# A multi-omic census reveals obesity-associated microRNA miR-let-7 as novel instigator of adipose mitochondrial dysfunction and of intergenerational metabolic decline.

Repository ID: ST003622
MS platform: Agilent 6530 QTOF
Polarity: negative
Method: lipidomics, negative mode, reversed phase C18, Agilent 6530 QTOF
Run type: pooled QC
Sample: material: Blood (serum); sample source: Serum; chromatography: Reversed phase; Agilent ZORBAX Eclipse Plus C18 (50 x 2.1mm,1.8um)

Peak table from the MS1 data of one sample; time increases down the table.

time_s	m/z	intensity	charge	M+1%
530	341.110	1.3e3	-	-
530	447.032	9.1e2	-	-
531	1034.242	1.8e3	-	-
531	321.000	1.3e3	-	-
531	217.122	1.4e3	-	-
531	285.180	1.2e3	-	-
531	309.172	1.2e3	-	-
531	118.973	9.8e2	-	-
532	449.000	1.1e3	-	-
532	283.030	1.3e3	-	-
532	465.303	1.2e3	-	-
532	785.006	9.6e2	-	-
533	265.148	1.6e3	1	20
533	403.005	1.1e3	-	-
533	309.176	1.1e3	-	-
533	628.020	1.0e3	1	36
534	353.203	9.8e2	-	-
534	277.184	9.5e2	-	-
534	253.031	9.1e2	-	-
534	464.019	1.1e3	-	-
534	403.009	9.6e2	-	-
534	1034.331	9.6e2	-	-
534	221.000	1.0e3	-	-
534	305.164	9.3e2	-	-
535	253.217	1.5e3	-	-
535	113.073	1.3e3	-	-
535	1175.777	1.1e3	-	-
535	121.032	1.0e3	-	-
535	59.099	1.1e3	-	-
536	305.216	1.2e3	-	-
536	283.032	1.6e3	-	-
536	456.999	1.5e3	-	-
536	155.001	1.4e3	-	-
536	197.050	1.2e3	-	-
536	291.199	1.0e3	-	-
537	389.290	1.1e3	-	-
537	269.089	9.6e2	-	-
537	265.146	1.3e3	-	-
537	203.026	9.0e2	-	-
538	223.140	1.4e3	-	-
538	805.986	1.4e3	1	49
538	966.001	9.1e2	-	-
538	321.004	1.3e3	-	-
538	485.007	9.8e2	-	-
538	248.961	1.9e3	-	-
538	335.034	1.2e3	-	-
538	421.158	1.1e3	-	-
538	587.002	9.0e2	-	-
539	447.031	1.1e3	-	-
539	353.202	9.6e2	-	-
539	708.673	9.3e2	1	62
540	619.019	1.4e3	-	-
541	59.077	2.2e3	-	-
541	444.984	1.1e3	-	-
542	669.005	9.8e2	-	-
542	197.962	9.0e2	-	-
542	400.146	1.5e3	-	-
542	382.012	1.3e3	-	-
542	309.173	1.2e3	-	-
542	341.110	1.1e3	-	-
542	160.975	1.2e3	-	-
542	805.990	1.1e3	-	-
543	448.999	1.1e3	-	-
543	567.006	9.1e2	-	-
543	223.140	1.5e3	-	-
543	101.004	1.2e3	-	-
543	403.005	1.2e3	-	-
543	174.002	1.0e3	-	-
543	785.012	9.1e2	-	-
544	101.000	1.1e3	-	-
544	736.681	9.4e2	-	-
545	113.072	1.4e3	-	-
545	305.213	1.3e3	-	-
545	341.108	1.0e3	-	-
545	155.001	1.2e3	-	-
545	203.027	1.1e3	-	-
545	441.001	9.2e2	-	-
545	220.998	9.6e2	-	-
546	217.123	1.6e3	-	-
546	269.089	1.1e3	-	-
546	223.139	1.4e3	-	-
546	291.199	1.1e3	-	-
546	340.125	9.8e2	-	-
546	504.997	9.8e2	-	-
547	449.003	1.1e3	-	-
547	422.131	1.6e3	-	-
548	179.057	1.1e3	-	-
548	531.000	1.1e3	-	-
548	283.033	1.7e3	-	-
548	256.235	1.1e3	-	-
549	669.005	1.0e3	-	-
549	285.182	1.6e3	-	-
549	265.148	1.5e3	-	-
549	101.001	1.2e3	-	-
549	447.033	9.9e2	-	-
550	283.030	1.5e3	-	-
550	447.026	9.3e2	-	-
550	155.002	1.1e3	-	-
550	203.031	1.1e3	-	-
550	358.998	1.2e3	-	-
